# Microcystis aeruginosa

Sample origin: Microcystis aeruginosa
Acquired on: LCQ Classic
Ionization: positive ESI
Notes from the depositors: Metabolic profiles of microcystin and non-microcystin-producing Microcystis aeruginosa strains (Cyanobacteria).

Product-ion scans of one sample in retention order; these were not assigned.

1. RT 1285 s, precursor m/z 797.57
mz;Abund
334.939;19
496.825;20
519.174;999
520.169;210

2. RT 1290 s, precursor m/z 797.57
mz;Abund
519.150;999
520.218;112
553.276;19

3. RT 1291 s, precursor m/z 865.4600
mz;Abund
421.360;16
460.015;14
519.173;21
520.876;18
532.362;19
533.211;388
534.305;80
561.125;21
563.068;13
592.197;93
593.212;999
594.190;164
644.983;16
730.298;19
796.078;15
796.971;14

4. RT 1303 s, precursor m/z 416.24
mz;Abund
156.082;130
159.072;135
171.117;198
172.886;297
176.818;122
195.070;239
211.107;148
213.206;221
237.040;240
265.949;139
267.905;116
275.855;158
277.090;123
323.945;999
335.900;207
336.963;198
373.117;182
401.095;338

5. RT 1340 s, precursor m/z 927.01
mz;Abund
307.832;191
309.726;175
356.929;157
358.661;147
372.688;150
381.791;111
428.757;462
430.779;999
554.018;129
572.200;107
668.173;112
800.250;172
801.331;289
822.302;223
883.410;107
890.439;543
908.787;114
925.329;547

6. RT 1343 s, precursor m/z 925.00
mz;Abund
325.810;111
327.336;243
359.324;205
365.280;121
380.675;131
428.835;117
429.718;503
521.355;595
645.999;147
647.105;311
774.518;137
799.655;135
821.176;999
865.312;291
881.350;140
888.290;152
888.918;119
905.809;94

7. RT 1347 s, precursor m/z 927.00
mz;Abund
300.877;244
355.870;276
380.656;356
382.244;217
383.472;420
428.727;783
429.769;564
430.796;999
504.852;195
559.238;206
573.290;209
648.239;330
652.501;204
699.266;201
822.195;535
890.346;222
891.678;215
925.116;866

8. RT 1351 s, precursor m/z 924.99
mz;Abund
296.763;72
354.805;393
355.831;67
365.110;101
366.327;136
366.963;29
381.247;84
428.661;999
429.817;335
502.960;111
569.341;105
586.629;257
647.030;74
799.283;227
821.151;294
839.238;124
881.225;318
888.457;475

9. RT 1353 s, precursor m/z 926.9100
mz;Abund
321.224;430
325.125;192
354.885;481
355.660;203
360.739;305
364.843;405
383.020;250
429.746;941
430.674;623
446.025;269
446.705;209
629.954;204
647.297;201
821.157;356
822.373;225
890.529;999
924.526;188
925.213;670

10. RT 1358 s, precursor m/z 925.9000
mz;Abund
321.263;303
325.666;479
354.720;644
355.862;825
372.317;304
429.740;859
503.022;595
518.544;249
552.767;281
647.029;450
667.518;450
799.357;822
800.360;458
821.151;978
822.407;699
881.292;654
889.450;999
924.327;283

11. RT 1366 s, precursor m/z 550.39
mz;Abund
189.807;51
211.881;43
261.100;129
262.968;77
310.824;79
335.160;56
343.249;65
384.142;82
399.126;57
412.264;93
430.901;47
442.243;78
443.278;84
444.240;44
453.292;54
458.024;999
517.441;56
535.395;154

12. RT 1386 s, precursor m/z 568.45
mz;Abund
220.744;113
233.125;225
239.027;171
239.898;120
261.069;215
267.968;233
301.036;230
321.000;140
336.110;129
359.974;198
373.931;142
374.899;125
398.099;133
413.124;541
443.995;176
470.365;120
476.102;999
549.920;137

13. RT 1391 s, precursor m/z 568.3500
mz;Abund
183.060;398
209.110;317
222.995;333
248.177;366
257.124;504
261.041;271
312.875;543
346.422;404
364.925;296
398.217;282
401.317;485
413.291;502
422.131;316
431.823;449
476.039;999
524.365;508
540.138;423
550.352;311

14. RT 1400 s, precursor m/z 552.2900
mz;Abund
254.087;72
282.171;73
336.097;633
338.916;108
359.155;58
360.204;82
406.279;195
409.288;224
424.663;83
432.175;184
458.924;57
460.308;145
469.540;63
471.973;999
472.652;78
509.031;67
531.775;203
537.493;136

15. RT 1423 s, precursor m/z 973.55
mz;Abund
446.839;32
463.419;39
560.078;64
561.166;48
575.105;118
576.241;47
577.605;41
585.234;37
799.517;41
816.433;206
817.292;137
818.394;48
860.278;253
861.205;162
867.363;81
868.354;43
881.370;999
882.394;370

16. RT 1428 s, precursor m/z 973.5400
mz;Abund
447.142;108
517.871;43
560.078;117
575.115;136
576.156;89
585.975;84
678.278;45
718.337;47
798.443;47
803.294;51
815.259;70
816.234;221
817.251;170
860.269;254
861.220;230
868.245;91
881.295;999
882.312;702

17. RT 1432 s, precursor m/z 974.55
mz;Abund
346.799;121
364.298;90
559.897;296
561.046;142
575.093;140
679.427;92
696.877;95
816.229;459
817.085;254
818.311;424
836.073;90
861.230;273
862.239;182
881.227;221
882.153;999
883.334;355
891.216;106
947.304;168

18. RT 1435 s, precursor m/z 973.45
mz;Abund
446.968;53
476.034;50
517.664;129
561.082;57
574.924;80
627.399;54
783.274;60
784.233;48
799.287;37
814.650;39
815.417;88
816.257;371
817.261;92
860.125;177
861.224;107
881.307;999
882.353;352
891.156;46

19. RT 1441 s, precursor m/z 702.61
mz;Abund
294.141;41
399.058;26
429.747;33
498.513;490
557.415;11
566.504;999
634.559;451

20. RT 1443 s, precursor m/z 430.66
mz;Abund
226.753;999
374.843;30
389.377;32

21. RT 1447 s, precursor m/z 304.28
mz;Abund
91.107;186
212.089;999
212.842;32
263.890;11
276.755;18

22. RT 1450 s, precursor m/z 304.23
mz;Abund
91.021;182
212.076;999
213.152;34

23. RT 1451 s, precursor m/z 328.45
mz;Abund
286.422;339
287.421;999
298.430;185
304.946;548
325.115;148

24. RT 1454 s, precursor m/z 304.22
mz;Abund
91.082;170
212.064;999
212.755;15
255.959;20

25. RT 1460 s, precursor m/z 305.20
mz;Abund
91.112;256
212.090;999
232.855;160

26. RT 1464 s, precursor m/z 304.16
mz;Abund
90.942;174
212.083;999
213.007;42
275.220;29
276.708;44
